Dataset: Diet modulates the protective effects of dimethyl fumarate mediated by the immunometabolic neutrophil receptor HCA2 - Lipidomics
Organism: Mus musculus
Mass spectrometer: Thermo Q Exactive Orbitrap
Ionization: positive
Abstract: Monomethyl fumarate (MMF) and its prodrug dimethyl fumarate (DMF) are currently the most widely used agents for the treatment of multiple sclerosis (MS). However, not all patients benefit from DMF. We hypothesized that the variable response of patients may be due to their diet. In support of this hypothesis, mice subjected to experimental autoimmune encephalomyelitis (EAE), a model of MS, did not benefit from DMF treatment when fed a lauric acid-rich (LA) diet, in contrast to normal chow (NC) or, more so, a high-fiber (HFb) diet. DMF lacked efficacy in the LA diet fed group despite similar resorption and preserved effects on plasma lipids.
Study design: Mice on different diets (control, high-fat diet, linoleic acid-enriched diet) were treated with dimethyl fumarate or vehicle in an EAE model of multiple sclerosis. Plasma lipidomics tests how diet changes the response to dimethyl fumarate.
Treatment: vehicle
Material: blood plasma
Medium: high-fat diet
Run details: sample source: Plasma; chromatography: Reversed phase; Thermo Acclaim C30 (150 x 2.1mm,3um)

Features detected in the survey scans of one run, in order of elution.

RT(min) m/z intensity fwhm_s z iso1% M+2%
13.86 615.572 2.0e5 14 - - -
13.90 1470.908 9.7e6 13 1 81 38
13.90 1514.870 1.1e6 13 1 95 42
13.90 768.931 9.2e5 15 2 85 -
13.90 964.731 7.0e5 13 1 57 23
13.90 682.636 6.5e5 13 1 49 -
13.90 986.716 6.3e5 15 1 58 19
13.90 1582.859 5.9e5 13 1 84 39
13.90 844.688 5.6e5 13 1 62 -
13.90 835.667 5.1e5 27 1 31 -
13.90 1452.895 3.0e5 13 1 66 73
13.90 429.373 2.9e5 18 1 39 -
13.90 1515.372 2.5e5 11 1 80 -
13.90 1504.880 2.3e5 16 - - -
13.90 640.625 2.3e5 11 - - -
13.90 1599.848 2.0e5 13 1 66 -
13.90 1168.764 2.0e5 13 - - -
13.92 918.696 6.5e5 13 1 64 17
13.92 634.576 3.1e5 16 1 44 -
13.92 612.593 2.1e5 13 1 51 -
13.96 944.713 2.9e5 15 1 69 24
13.99 776.619 2.6e6 19 1 49 13
13.99 756.628 4.5e5 39 1 42 13
13.99 591.572 3.8e5 13 1 37 -
13.99 1010.724 3.2e5 11 1 70 -
13.99 629.513 2.9e5 10 1 40 -
13.99 645.547 2.0e5 15 1 47 -
13.99 655.529 1.8e5 15 - - -
14.02 780.593 4.1e6 13 1 50 12
14.02 693.544 3.0e6 13 1 44 11
14.02 667.529 3.0e6 13 1 46 11
14.02 805.681 2.1e6 13 1 54 14
14.02 802.577 9.8e5 13 1 47 -
14.02 824.557 8.0e5 13 1 49 -
14.02 688.589 7.1e5 11 1 47 14
14.02 874.669 6.7e5 23 1 59 -
14.02 662.573 6.4e5 15 1 53 -
14.02 829.683 4.4e5 16 1 46 -
14.02 671.563 4.3e5 13 1 49 -
14.02 798.600 4.2e5 17 1 53 -
14.02 772.588 3.9e5 16 1 42 -
14.02 892.544 3.6e5 13 1 55 -
14.02 830.607 3.6e5 13 1 51 -
14.02 627.536 2.9e5 13 1 39 -
14.02 960.533 2.9e5 13 1 55 -
14.02 709.518 2.7e5 11 1 49 -
14.02 1519.963 2.4e5 13 1 74 49
14.02 1502.936 2.2e5 13 1 80 50
14.02 533.457 2.1e5 11 - - -
14.02 683.502 2.1e5 15 1 55 -
14.02 653.552 2.0e5 13 1 42 -
14.02 896.653 2.0e5 16 1 41 -
14.07 667.603 1.9e5 20 1 46 -
14.11 826.660 9.0e5 19 1 81 34
14.11 656.620 7.0e5 12 1 43 -
14.11 818.674 5.4e5 12 1 46 -
14.11 768.592 5.4e5 15 1 43 -
14.11 638.609 1.9e5 12 1 43 -
14.15 773.655 9.2e6 23 1 48 13
14.15 795.637 2.3e6 21 1 49 13
14.15 863.628 6.4e5 19 - - -
14.15 786.636 2.8e5 21 1 50 -
14.15 931.613 2.7e5 19 1 47 -
14.15 809.679 2.1e5 17 1 65 -
14.19 506.530 1.3e6 12 1 37 8
14.22 840.649 4.1e6 24 1 53 16
14.22 804.590 2.7e6 27 1 50 -
14.22 864.649 2.3e6 18 1 56 -
14.22 824.616 1.6e6 16 1 50 -
14.22 848.557 4.6e5 12 1 52 27
14.22 886.631 3.3e5 16 1 71 -
14.22 1171.782 3.3e5 12 1 60 27
14.22 1149.800 2.6e5 14 1 68 31
14.22 916.543 2.1e5 12 1 48 -
14.22 984.530 1.9e5 12 1 65 -
14.26 870.635 7.1e5 14 1 59 -
14.26 857.638 5.5e5 19 1 53 -
14.26 892.602 4.9e5 21 1 55 -
14.26 862.631 4.8e5 18 - - -
14.28 866.663 5.6e6 19 1 57 17
14.28 848.652 4.6e6 19 1 56 -
14.28 888.645 8.1e5 16 - - -
14.28 862.593 7.0e5 14 1 38 -
14.28 840.611 5.9e5 16 1 55 -
14.28 884.575 4.9e5 14 1 55 -
14.28 831.695 4.5e5 16 - - -
14.28 825.686 4.2e5 14 1 57 15
14.28 878.658 2.8e5 16 1 66 -
14.28 956.633 2.8e5 14 - - -
14.28 952.563 2.0e5 16 - - -
14.31 818.646 1.2e6 14 1 55 14
14.31 968.710 5.5e5 12 1 60 -
14.34 778.656 3.9e5 14 - - -
14.34 900.682 3.7e5 22 1 53 27
14.34 874.265 3.5e5 9 1 86 -
14.34 1203.807 3.2e5 12 - - -
14.34 873.267 3.1e5 12 - - -
14.34 1029.770 2.5e5 38 - - -
14.34 797.671 2.1e5 8 - - -
14.34 796.668 2.0e5 10 - - -
